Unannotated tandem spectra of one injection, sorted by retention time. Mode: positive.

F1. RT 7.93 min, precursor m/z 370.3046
93.033;6
128.952;6
145.862;4
171.068;6
220.129;5
238.106;7
240.860;4
286.275;4
316.225;6
332.219;9
334.234;100
340.010;5

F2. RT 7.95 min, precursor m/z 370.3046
128.970;3
151.067;4
181.172;4
195.031;4
202.192;3
229.101;4
233.186;3
242.273;6
282.313;3
283.223;4
288.957;4
292.238;4
293.228;3
294.296;5
295.163;3
298.160;4
307.123;7
310.232;15
312.320;20
313.081;5
314.244;6
316.330;4
324.299;5
327.083;4
328.356;5
329.150;13
332.292;12
333.285;5
334.356;100
335.404;13
338.260;14
347.429;5
352.257;45
353.318;37
354.089;4
361.921;4

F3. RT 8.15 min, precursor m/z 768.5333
300.256;9
361.339;8
376.440;82
392.270;12
393.281;100
408.122;8
415.366;7
420.797;12
465.530;9
483.252;7
484.035;20
484.873;20
501.404;9
503.401;14
534.384;7
580.472;11
584.974;11
629.279;13
637.212;7
656.535;10
665.240;12
670.902;15
678.983;8
683.723;10
692.798;19
708.166;11
709.200;25
722.786;7
724.186;19
725.017;10
726.233;9
741.711;6
750.328;36
751.452;92
753.270;20
755.129;20

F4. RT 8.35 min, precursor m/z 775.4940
398.240;61
399.243;100
400.246;62

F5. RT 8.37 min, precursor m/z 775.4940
398.292;62
399.269;100
400.267;59

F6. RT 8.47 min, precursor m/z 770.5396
207.867;14
239.102;16
388.211;15
421.397;15
423.391;18
465.488;20
483.367;21
495.354;17
504.520;16
531.400;20
587.308;15
632.080;15
641.871;16
668.892;20
672.858;27
673.642;51
686.259;26
701.290;17
707.674;21
709.828;45
711.509;25
712.665;33
715.395;20
720.366;19
726.110;17
727.176;61
734.381;52
735.463;42
739.258;23
740.150;76
743.957;17
745.279;20
752.465;21
753.405;100
758.903;20
762.217;23

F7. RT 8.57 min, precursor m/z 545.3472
152.099;8
153.184;9
170.131;32
292.202;15
329.766;8
337.815;8
357.307;11
363.215;13
371.340;14
372.146;18
373.276;12
376.317;12
413.378;22
422.478;8
427.257;27
429.367;9
445.467;18
454.466;18
455.473;8
460.278;29
461.171;10
464.080;16
469.325;34
471.735;8
484.374;29
485.274;51
487.339;33
488.307;8
505.348;9
509.588;21
510.476;19
513.591;15
523.540;12
527.143;100
528.204;59
537.247;35

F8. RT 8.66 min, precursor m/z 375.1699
263.020;4
293.161;6
302.193;4
319.097;100
357.298;3
358.344;7

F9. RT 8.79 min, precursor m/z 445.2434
137.119;3
279.123;4
292.224;3
297.369;3
303.259;2
303.877;3
317.265;4
341.052;4
351.289;2
359.002;3
360.151;6
360.958;2
363.035;3
371.246;3
385.085;4
387.202;7
389.187;4
400.470;5
401.325;2
404.210;2
409.441;7
413.301;5
427.313;27
428.345;15
429.094;100
437.360;4
445.246;17

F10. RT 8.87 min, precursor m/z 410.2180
132.968;6
156.125;9
171.162;14
250.097;6
254.277;11
256.321;5
280.353;7
288.245;5
320.327;5
321.352;6
325.054;9
326.095;17
327.253;28
328.211;17
336.153;36
337.254;7
347.207;6
348.325;6
350.240;13
351.282;12
352.432;8
357.268;7
365.305;15
374.395;5
375.308;5
376.377;10
380.314;5
382.465;5
391.359;18
392.364;100
393.295;40
394.156;6

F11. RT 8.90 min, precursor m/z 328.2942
90.878;9
98.984;16
105.033;54
106.036;27
179.103;100
180.108;76
195.139;11
205.086;14
206.088;25
226.885;25
231.001;8
240.164;28
245.091;11
277.087;9
310.153;11
311.172;12

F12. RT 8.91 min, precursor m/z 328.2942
104.997;7
106.084;5
142.088;4
174.987;7
177.125;7
179.143;12
180.089;18
184.163;5
201.232;4
205.125;15
206.178;24
220.142;4
226.152;5
238.198;4
239.233;11
240.178;44
242.996;5
247.304;4
251.058;27
252.045;15
252.988;44
256.276;9
265.292;5
269.228;15
271.236;6
282.260;11
283.344;9
284.302;5
286.334;5
292.336;11
293.272;11
300.142;4
301.286;4
310.254;79
311.208;100
313.181;4

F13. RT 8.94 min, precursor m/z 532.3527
233.132;3
319.108;3
375.171;100
431.233;93
487.296;32
532.351;7

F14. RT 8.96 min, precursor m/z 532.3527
431.262;23
487.303;100
514.249;3
515.362;4

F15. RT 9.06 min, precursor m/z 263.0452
83.081;2
105.037;4
113.070;11
121.041;5
123.103;6
127.098;3
134.967;6
137.057;3
139.062;3
140.997;100
148.987;6
151.080;5
161.121;3
163.074;8
165.083;6
174.917;4
177.136;3
179.083;4
189.169;6
191.171;6
203.220;5
205.199;5
207.136;10
217.073;43
219.121;3
221.170;6
227.102;8
235.211;9
244.130;11
245.148;98
246.139;4

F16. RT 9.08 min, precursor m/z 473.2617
146.071;7
217.156;6
274.002;6
277.202;5
279.232;7
285.080;7
319.174;7
321.112;12
323.385;6
330.198;10
337.330;7
341.179;5
343.167;5
353.250;16
354.320;8
357.357;5
361.254;7
365.349;5
374.335;21
383.348;6
387.011;8
388.985;7
391.197;8
409.820;13
413.073;41
414.198;10
415.289;29
417.301;31
426.841;8
428.416;7
431.718;9
437.237;14
438.422;15
445.190;5
455.298;89
456.323;100

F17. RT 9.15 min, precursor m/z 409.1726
123.090;9
205.188;10
219.167;7
237.281;6
255.177;11
283.168;5
290.269;7
291.231;7
293.234;9
294.247;7
295.245;7
309.072;7
310.212;7
323.195;6
327.237;42
331.183;5
335.312;10
336.274;19
345.378;8
347.349;5
349.177;23
350.136;5
351.304;33
356.369;6
363.361;17
365.227;8
366.265;10
367.250;7
373.406;28
374.307;11
377.321;5
390.253;30
391.433;100
392.389;71
394.365;35
400.874;10

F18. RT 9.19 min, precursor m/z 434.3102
98.983;24
122.153;13
164.920;24
244.996;39
327.938;12
333.134;23
346.709;16
376.260;100
378.095;22
416.288;23

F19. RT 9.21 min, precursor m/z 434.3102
187.004;7
198.123;7
216.143;8
244.934;13
262.173;8
263.106;9
273.253;8
289.202;9
294.217;15
321.229;44
322.093;12
323.047;44
324.967;13
336.178;9
351.153;9
352.912;7
362.420;10
373.377;17
374.220;22
375.261;10
376.370;100
377.209;25
378.245;44
379.093;9
388.289;11
389.308;69
390.291;14
391.285;12
393.271;7
398.294;26
399.246;15
402.225;11
412.367;8
416.408;100
417.301;69
426.419;12

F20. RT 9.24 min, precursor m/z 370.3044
116.967;16
118.983;2
128.953;4
159.018;2
184.856;2
192.897;3
195.036;100
220.130;4
268.949;6
310.996;6
329.008;4
334.234;35
349.705;2

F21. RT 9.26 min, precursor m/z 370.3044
100.132;6
153.175;5
195.129;28
203.198;4
208.177;5
217.173;4
222.271;4
227.283;6
250.227;7
253.011;10
254.215;5
269.230;8
284.989;9
286.157;6
289.004;6
295.114;22
296.276;10
297.262;4
307.269;13
308.335;10
310.257;15
311.133;23
312.338;10
313.133;7
317.385;7
324.276;15
325.257;11
327.240;6
328.173;10
329.042;80
329.739;7
334.252;100
335.345;29
338.080;11
352.291;51
353.199;77

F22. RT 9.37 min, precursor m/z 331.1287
83.057;11
101.091;4
175.020;58
181.051;6
209.186;4
227.165;8
231.116;36
253.087;5
255.075;4
270.199;3
273.202;2
275.079;100
290.217;2
313.343;17
314.313;4

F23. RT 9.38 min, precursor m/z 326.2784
91.053;12
105.033;39
106.037;16
128.953;16
145.925;11
153.069;23
153.950;12
164.920;33
171.044;17
224.976;16
233.036;26
243.090;12
249.091;100
266.005;23
266.989;56
285.781;10

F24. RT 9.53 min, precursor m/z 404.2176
137.005;2
247.290;2
265.011;2
284.288;5
302.296;10
319.049;6
320.242;8
331.228;3
332.402;4
344.153;8
345.210;5
346.176;4
347.185;6
349.281;4
358.421;4
362.720;3
368.372;3
369.324;5
372.691;5
376.328;100
386.219;30
387.250;19
388.151;4
395.919;9

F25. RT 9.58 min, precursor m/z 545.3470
277.313;1
296.331;1
305.152;3
306.093;1
315.210;1
339.244;1
343.210;1
374.329;1
402.375;1
403.354;1
404.255;3
405.400;1
412.227;1
413.376;1
417.292;1
445.309;1
446.236;9
447.179;3
460.222;1
469.190;2
471.395;1
484.745;1
485.418;4
486.501;1
487.322;3
500.838;1
509.447;1
510.350;4
511.354;12
512.389;2
515.262;1
517.548;1
526.400;1
527.456;10
528.639;2
545.355;100

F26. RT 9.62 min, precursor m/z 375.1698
263.046;60
319.108;100
375.171;42

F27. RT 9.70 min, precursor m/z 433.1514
147.045;3
159.006;3
215.061;10
222.975;10
244.920;13
271.229;3
279.039;29
320.972;36
335.169;13
377.028;100
378.090;2
387.205;4
388.259;8
415.237;5

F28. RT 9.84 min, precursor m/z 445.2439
195.177;2
216.173;3
230.131;4
255.317;2
277.200;4
291.863;3
295.210;3
313.239;4
325.247;5
341.069;6
343.991;4
359.251;2
362.980;5
369.089;2
373.426;2
385.219;9
387.390;6
399.400;5
401.026;3
403.349;3
410.348;4
413.311;3
427.221;26
429.030;100
436.807;14

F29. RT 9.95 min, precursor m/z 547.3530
142.080;8
161.053;7
255.261;5
307.014;5
348.363;5
353.174;5
362.282;6
392.237;5
400.345;4
406.129;11
447.235;11
448.210;31
449.328;7
450.434;8
462.853;7
465.437;6
487.370;100
488.270;21
489.258;17
499.234;9
502.297;10
503.053;9
503.964;12
505.239;8
509.023;7
512.223;20
513.345;13
514.400;12
515.565;6
521.526;10
524.900;6
529.241;53
530.015;36
531.044;8
538.436;6
545.395;4

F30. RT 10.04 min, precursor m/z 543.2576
300.349;13
303.176;23
304.034;4
313.278;7
321.178;4
362.183;11
402.233;24
403.232;7
444.196;75
445.254;21
461.333;4
487.266;7
508.191;3
509.322;100
510.346;23
524.786;5
525.478;4
526.243;9

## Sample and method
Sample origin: Homo sapiens
Mass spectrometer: LTQ Orbitrap Velos
Treatment: MERS-CoV delta16 mutant infection
Method: lipidomics, positive mode
Material: Calu-3 2B4 cells
Time: 3 hours
Study: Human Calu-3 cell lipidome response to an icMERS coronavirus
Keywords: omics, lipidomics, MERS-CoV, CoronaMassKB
